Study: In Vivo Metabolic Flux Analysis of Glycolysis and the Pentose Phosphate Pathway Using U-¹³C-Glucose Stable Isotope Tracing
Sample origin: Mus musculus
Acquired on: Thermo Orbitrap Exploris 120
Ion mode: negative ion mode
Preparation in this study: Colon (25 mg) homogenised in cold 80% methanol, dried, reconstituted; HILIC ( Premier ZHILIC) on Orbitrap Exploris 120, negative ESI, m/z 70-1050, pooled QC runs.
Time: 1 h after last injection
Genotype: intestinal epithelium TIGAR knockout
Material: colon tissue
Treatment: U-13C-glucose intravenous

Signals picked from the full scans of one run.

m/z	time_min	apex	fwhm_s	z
275.0174	6.13	2.6e5	3	1
503.0921	6.13	2.5e5	2	1
112.0121	6.14	1.3e6	1	-
417.0244	6.14	4.8e5	2	1
117.0104	6.14	2.3e5	8	-
388.9930	6.14	1.2e6	3	1
336.0161	6.14	4.6e5	2	1
154.9751	6.14	2.4e5	2	-
134.0473	6.15	6.0e5	1	-
168.0302	6.15	5.8e5	2	1
475.0607	6.15	4.4e5	3	1
311.0498	6.15	2.5e5	2	-
132.0303	6.15	3.1e5	3	-
155.0462	6.15	2.6e5	2	-
227.0674	6.15	2.6e5	2	-
134.0176	6.16	1.3e6	3	-
113.0155	6.16	6.2e5	3	-
71.0139	6.16	5.9e5	2	-
116.9286	6.16	1.9e6	2	-
285.0729	6.16	4.8e5	2	1
136.8917	6.16	2.2e5	11	-
87.0087	6.17	1.0e6	2	-
423.9929	6.17	4.3e5	3	1
439.9668	6.17	2.4e5	4	-
247.0572	6.17	3.9e5	2	1
88.0404	6.17	2.4e5	2	-
229.0466	6.18	9.2e5	2	1
650.1557	6.18	2.4e5	2	1
318.0943	6.18	2.3e5	3	1
173.0092	6.18	1.3e6	2	-
338.0665	6.18	1.2e6	2	1
87.0087	6.18	1.1e6	1	-
193.0264	6.19	2.1e6	7	-
386.0333	6.19	4.6e5	2	-
116.9286	6.19	1.9e6	2	-
172.9579	6.19	2.1e5	8	-
194.9058	6.20	2.1e6	3	-
116.0071	6.20	4.4e5	5	-
154.9474	6.20	3.1e5	9	-
117.9287	6.20	2.7e5	12	-
88.0404	6.20	2.2e5	3	-
112.0122	6.20	1.9e6	2	-
420.0914	6.20	2.4e5	3	-
116.9286	6.21	1.6e6	1	-
129.0193	6.21	9.2e5	2	-
134.0176	6.22	9.9e5	2	-
87.0087	6.22	1.3e6	3	-
261.0728	6.22	1.0e6	2	1
388.0651	6.22	2.1e5	3	-
85.0295	6.23	6.3e5	8	-
195.0331	6.23	2.9e5	21	-
114.0188	6.23	2.8e5	2	-
173.0092	6.23	2.0e6	7	1
780.0243	6.23	4.4e5	2	1
87.0087	6.24	1.5e6	3	-
764.0502	6.24	1.1e6	3	1
129.0194	6.24	9.8e5	3	-
187.9958	6.24	2.9e5	4	-
840.0450	6.24	2.5e5	2	1
191.0141	6.24	2.2e5	5	-
88.0121	6.24	2.1e5	8	-
82.4525	6.24	3.9e5	3	-
184.9547	6.25	4.7e5	2	-
294.9934	6.25	1.3e6	14	1
134.0176	6.25	6.4e5	8	-
293.9971	6.25	3.7e5	13	1
191.0250	6.25	2.6e5	15	1
165.0405	6.26	5.3e5	4	-
111.0200	6.26	4.9e5	2	-
623.4994	6.26	3.8e5	2	1
542.8994	6.26	2.4e5	4	-
89.0244	6.27	6.9e5	9	-
96.9601	6.27	6.0e5	4	-
116.9286	6.27	9.4e5	1	-
504.9433	6.28	1.6e6	4	1
493.9459	6.28	1.5e6	3	2
542.9281	6.28	1.2e6	3	1
486.9748	6.28	6.7e5	3	-
988.8989	6.28	4.0e5	2	1
580.9292	6.28	3.6e5	3	1
602.9079	6.28	2.9e5	4	1
754.9063	6.28	2.7e5	2	1
586.9337	6.28	2.5e5	4	1
582.8868	6.28	2.2e5	2	-
201.0255	6.28	1.1e6	23	1
251.9617	6.28	7.7e5	4	2
284.9110	6.28	6.7e5	5	-
966.9297	6.28	6.5e5	2	1
184.9547	6.28	5.5e5	2	-
487.9779	6.28	5.1e5	3	1
392.9034	6.28	4.8e5	4	1
179.0561	6.28	4.5e5	1	-
504.9309	6.28	4.1e5	2	1
746.9174	6.28	4.0e5	2	2
410.9139	6.28	2.7e5	3	1
524.9174	6.28	2.7e5	3	1
546.8653	6.28	2.3e5	2	-
501.9348	6.28	2.2e5	3	2
520.9174	6.28	8.5e5	4	-
96.9601	6.28	6.0e5	1	-
512.9244	6.28	2.5e5	2	1
140.9649	6.29	4.2e5	3	1
566.9485	6.29	3.5e5	3	-
184.9547	6.29	6.7e5	1	-
372.9707	6.29	2.4e5	11	-
323.0287	6.29	2.2e5	4	-
88.0404	6.29	2.1e5	4	-
87.0087	6.30	1.4e6	2	-
96.9601	6.30	6.1e5	2	-
174.0125	6.30	4.4e5	8	-
836.9730	6.30	4.0e5	3	1
428.9675	6.30	3.8e5	2	1
337.0405	6.30	3.2e5	11	-
452.9297	6.31	1.4e6	2	1
194.0298	6.31	1.1e6	21	-
113.0155	6.31	1.1e6	9	-
129.0194	6.31	1.1e6	4	-
85.0295	6.31	8.0e5	2	-
450.9721	6.31	5.3e5	2	1
538.9974	6.31	2.2e5	2	-
197.8949	6.31	3.5e5	1	-
116.9287	6.32	8.9e5	1	-
728.9989	6.32	4.8e5	2	1
169.9851	6.32	4.4e5	1	-
114.0188	6.32	3.6e5	7	-
191.0144	6.32	2.9e5	5	-
257.9924	6.32	2.3e5	3	-
434.9949	6.32	2.1e5	2	-
178.8843	6.32	1.1e6	1	-
390.9603	6.32	7.0e5	3	1
520.9868	6.32	5.4e5	2	1
273.0381	6.32	3.5e5	3	-
744.9724	6.32	2.7e5	2	-
116.9286	6.33	1.3e6	3	-
374.9863	6.33	1.3e6	3	1
325.5196	6.33	1.2e6	4	2
85.0295	6.33	7.4e5	1	-
88.0404	6.33	2.4e5	3	-
88.0121	6.33	2.4e5	9	-
96.9696	6.33	7.3e5	3	-
273.0017	6.33	4.7e5	3	1
269.9105	6.33	6.2e5	3	1
197.8950	6.33	5.5e5	2	-
674.0287	6.33	3.7e5	4	-
266.9004	6.34	2.0e6	3	1
169.9852	6.34	1.1e6	2	-
148.9646	6.34	9.8e5	3	1
344.8777	6.34	3.5e5	3	1
334.9576	6.34	3.1e5	2	1
156.9364	6.34	6.0e5	3	-
151.9746	6.34	3.3e5	3	-
229.9519	6.34	3.2e5	3	-
194.9004	6.34	2.6e5	3	-
248.8898	6.34	2.6e5	3	-
376.9137	6.34	2.4e5	2	-
226.9419	6.35	9.2e5	3	1
130.9986	6.35	4.5e5	20	-
244.9524	6.35	3.1e5	3	-
114.0188	6.35	3.2e5	2	-
463.9866	6.36	2.1e5	3	1
87.0087	6.37	1.4e6	2	-
113.0155	6.37	1.0e6	5	-
463.9990	6.37	7.5e5	3	1
479.9731	6.37	3.3e5	3	1
191.0145	6.37	2.3e5	2	-
134.0472	6.38	3.7e5	2	-
116.9286	6.38	1.6e6	4	-
134.0176	6.38	6.6e5	4	-
174.0125	6.39	3.5e5	1	-
230.1510	6.39	3.3e5	5	-
88.0404	6.39	2.2e5	2	-
194.9058	6.40	1.6e6	3	-
111.0074	6.40	2.9e5	1	-
147.0299	6.40	2.7e5	40	-
129.0194	6.41	9.1e5	2	-
89.0244	6.41	6.2e5	1	-
655.1098	6.41	2.7e5	3	1
173.0094	6.42	1.6e6	2	-
254.9817	6.42	6.9e5	3	1
689.0464	6.42	4.3e5	3	1
705.0203	6.42	2.4e5	3	1
671.0838	6.42	2.2e5	3	1
87.0087	6.42	1.3e6	3	-
89.0244	6.42	6.7e5	5	-
554.1233	6.42	3.3e5	3	-
85.0295	6.43	7.1e5	1	-
634.1304	6.43	6.8e5	8	-
134.0472	6.43	3.8e5	4	-
711.0698	6.44	3.5e5	6	-
175.0159	6.44	3.0e5	5	-
129.0194	6.44	1.0e6	2	-
74.1187	6.44	2.1e5	6	-
201.0710	6.45	3.6e5	5	1
85.0295	6.46	8.4e5	5	-
128.0353	6.46	7.7e5	2	1
333.5305	6.46	4.5e5	4	1
307.0801	6.46	2.5e5	4	-
88.0404	6.46	2.4e5	3	-
306.0667	6.46	1.5e6	3	2
338.0487	6.46	1.2e6	4	1
179.0561	6.46	4.1e5	14	-
361.9962	6.47	5.9e5	4	1
254.0783	6.47	5.5e5	4	1
296.0634	6.47	5.4e5	4	1
143.0462	6.47	3.5e5	3	-
130.0227	6.47	2.5e5	20	-
306.0766	6.47	1.7e6	5	-
333.0286	6.47	1.4e6	4	-
334.0263	6.47	7.0e5	4	2
203.0866	6.47	5.4e5	4	-
168.9894	6.47	3.8e5	9	-
134.0472	6.47	3.5e5	46	-
205.0353	6.47	3.4e5	4	-
402.9949	6.47	1.6e6	3	1
584.0437	6.47	1.3e6	3	-
113.0155	6.47	1.1e6	1	-
323.0287	6.47	2.3e5	3	-
174.0125	6.48	6.2e5	6	-
114.0188	6.48	4.3e5	6	-
88.0121	6.48	2.4e5	4	-
286.0504	6.48	6.1e5	4	1
306.0571	6.48	2.6e5	4	-
191.0252	6.48	2.4e5	6	-
158.9391	6.48	2.3e5	4	-
403.9860	6.48	2.2e5	2	-
175.0177	6.49	2.7e5	4	-
203.0496	6.49	3.5e5	4	-
73.0295	6.49	2.2e5	53	-
601.0090	6.49	2.1e5	2	-
194.9058	6.50	7.2e5	3	-
173.1044	6.50	5.1e5	2	-
305.0644	6.50	3.3e5	2	-
649.1014	6.50	1.2e6	8	1
635.1337	6.50	2.4e5	4	1
655.1096	6.51	4.0e5	4	1
134.8947	6.51	3.9e5	2	-
639.1397	6.51	3.0e5	3	1
116.9286	6.52	1.8e6	2	-
131.0826	6.52	4.4e5	2	-
179.0561	6.52	3.4e5	5	-
671.0842	6.52	3.4e5	4	1
78.9590	6.52	3.2e5	4	-
236.9880	6.52	3.0e5	4	1
134.8947	6.53	4.4e5	2	-
131.0826	6.54	6.2e5	2	-
134.0176	6.54	5.8e5	4	-
172.9579	6.55	4.3e5	1	-
173.1044	6.55	1.5e6	8	1
115.0037	6.55	1.3e6	22	-
255.1075	6.55	3.3e5	10	1
135.0210	6.55	2.8e5	22	-
134.8947	6.56	4.7e5	2	-
195.9058	6.56	6.6e5	3	-
131.0826	6.57	5.6e5	2	-
172.9579	6.57	5.3e5	2	-
117.9287	6.57	3.4e5	5	-
96.9696	6.58	3.3e5	4	-
154.9474	6.58	8.1e5	4	-
78.9590	6.59	2.7e5	2	-
166.9838	6.59	3.4e5	42	-
154.9474	6.61	9.1e5	2	-
78.9590	6.62	3.0e5	3	-
172.9579	6.63	6.3e5	5	-
96.9696	6.63	3.1e5	3	-
117.9287	6.63	3.5e5	4	-
141.0170	6.64	6.0e5	9	-
134.0176	6.65	4.6e5	2	-
154.9474	6.66	9.4e5	4	-
201.0255	6.66	1.1e6	11	-
172.9579	6.66	6.5e5	1	-
96.9696	6.67	3.0e5	4	-
168.9893	6.67	2.8e5	1	-
117.9287	6.68	3.5e5	2	-
89.0244	6.68	5.3e5	5	-
112.9373	6.69	2.9e5	2	-
154.9474	6.70	1.0e6	2	-
134.8947	6.70	3.8e5	2	-
117.9287	6.70	3.4e5	2	-
172.9579	6.71	6.5e5	3	-
201.0255	6.71	1.1e6	5	-
78.9590	6.72	2.6e5	1	-
145.0982	6.72	3.5e5	1	-
87.0087	6.72	2.6e5	2	-
154.9474	6.73	9.9e5	1	-
172.9579	6.74	6.7e5	2	-
78.9590	6.74	2.7e5	1	-
112.0121	6.75	2.3e5	2	-
201.0255	6.75	9.9e5	2	-
111.0088	6.76	1.6e6	3	-
134.8947	6.76	3.8e5	4	-
168.9894	6.76	2.7e5	3	-
89.0244	6.78	5.3e5	6	-
201.0255	6.79	9.8e5	2	-
78.9590	6.79	3.8e5	2	-
87.0087	6.79	3.7e5	7	-
96.9696	6.79	2.9e5	2	-
176.8953	6.79	2.6e5	34	-
112.0122	6.79	4.0e5	5	-
287.1100	6.79	2.5e5	9	-
192.0231	6.79	1.0e6	2	-
492.9620	6.79	2.1e5	4	2
173.0092	6.80	4.1e5	6	-
251.4697	6.80	3.6e5	5	-
134.8947	6.80	3.3e5	3	-
541.9152	6.80	2.4e5	6	1
145.0983	6.80	2.0e6	8	-
402.0109	6.80	4.0e5	5	-
78.9590	6.80	4.0e5	3	-
650.0523	6.80	2.6e5	4	1
503.9596	6.81	8.4e5	5	1
563.9679	6.81	5.9e5	5	-
519.9333	6.81	4.9e5	5	1
168.9894	6.81	2.9e5	3	-
96.9696	6.81	2.8e5	1	-
525.9412	6.81	2.4e5	6	-
201.0255	6.83	1.0e6	2	-
96.9696	6.83	2.6e5	3	-
172.9579	6.85	6.7e5	3	-
162.8934	6.85	2.2e5	3	-
154.9474	6.86	9.7e5	3	-
227.1013	6.86	4.0e5	17	-
201.0255	6.87	1.1e6	2	-
96.9696	6.87	2.4e5	2	-
89.0244	6.88	5.0e5	8	-
172.9579	6.89	6.8e5	2	-
196.9943	6.89	3.4e5	23	-
154.9474	6.90	1.1e6	2	-
168.9894	6.90	2.7e5	3	-
237.8712	6.91	9.3e5	9	-
234.8722	6.91	8.4e5	9	-
242.8728	6.91	5.3e5	9	-
162.8934	6.91	4.6e5	6	-
240.8708	6.91	1.4e6	9	-
236.8705	6.91	5.4e5	9	-
160.8927	6.91	3.3e5	8	-
164.8955	6.91	2.1e5	9	-
154.9474	6.92	1.1e6	2	-
172.9579	6.92	7.5e5	2	-
239.8715	6.92	5.3e5	9	-
117.9287	6.92	3.4e5	4	-
156.8948	6.92	2.7e5	7	-
78.9590	6.92	2.2e5	2	-
159.8939	6.92	3.0e5	8	-
168.9894	6.92	2.9e5	3	-
238.8701	6.93	9.6e5	9	-
96.9696	6.93	2.3e5	4	-
272.8832	6.95	1.1e6	85	-
154.9474	6.95	1.2e6	2	-
115.0037	6.95	4.8e5	2	-
134.8947	6.95	3.0e5	5	-
201.0255	6.96	1.2e6	6	-
96.9696	6.96	2.4e5	6	-
273.8831	6.96	2.3e5	79	-
172.9579	6.97	7.7e5	2	-
133.0143	6.98	1.3e6	9	-
145.0983	6.99	4.9e5	9	-
117.9287	7.00	3.6e5	3	-
172.9579	7.01	8.5e5	6	-
115.0037	7.01	4.7e5	5	-
196.9943	7.02	3.9e5	16	-
154.9474	7.03	1.2e6	4	-
117.9287	7.04	3.6e5	2	-
89.0244	7.05	4.6e5	7	-
117.9287	7.06	3.6e5	4	-
78.9590	7.06	2.4e5	3	-
154.9474	7.07	1.2e6	3	-
96.9696	7.07	2.2e5	2	-
141.0170	7.07	7.6e5	16	-
172.9579	7.10	7.6e5	2	-
232.9247	7.10	4.2e5	21	-
96.9696	7.10	2.4e5	2	-
141.0170	7.10	6.9e5	15	-
78.9590	7.10	2.9e5	2	-
115.0039	7.11	3.8e5	3	-
201.0255	7.11	1.2e6	8	-
168.9894	7.12	2.8e5	2	-
96.9696	7.13	2.4e5	2	-
115.0037	7.14	4.5e5	3	-
134.8947	7.16	2.9e5	6	-
168.9894	7.16	3.2e5	6	-
117.9287	7.17	4.1e5	3	-
134.8947	7.17	2.9e5	16	-
96.9696	7.18	2.9e5	2	-
78.9590	7.19	5.7e5	5	-
133.0143	7.20	1.5e6	6	-
195.9058	7.20	1.1e6	12	-
115.0037	7.20	5.1e5	2	-
176.8953	7.20	3.3e5	9	-
112.0122	7.20	2.6e5	8	-
89.0244	7.20	4.4e5	52	-
154.9474	7.21	7.4e5	1	-
78.9590	7.21	6.7e5	1	-
134.0176	7.21	2.7e5	2	-
196.9943	7.21	2.5e5	2	-
111.0088	7.21	1.5e6	6	-
133.0143	7.21	1.4e6	13	-
543.9653	7.22	7.9e5	13	1
532.9682	7.22	3.2e5	9	1
173.0091	7.22	2.9e5	8	1
603.9741	7.22	7.5e5	12	-
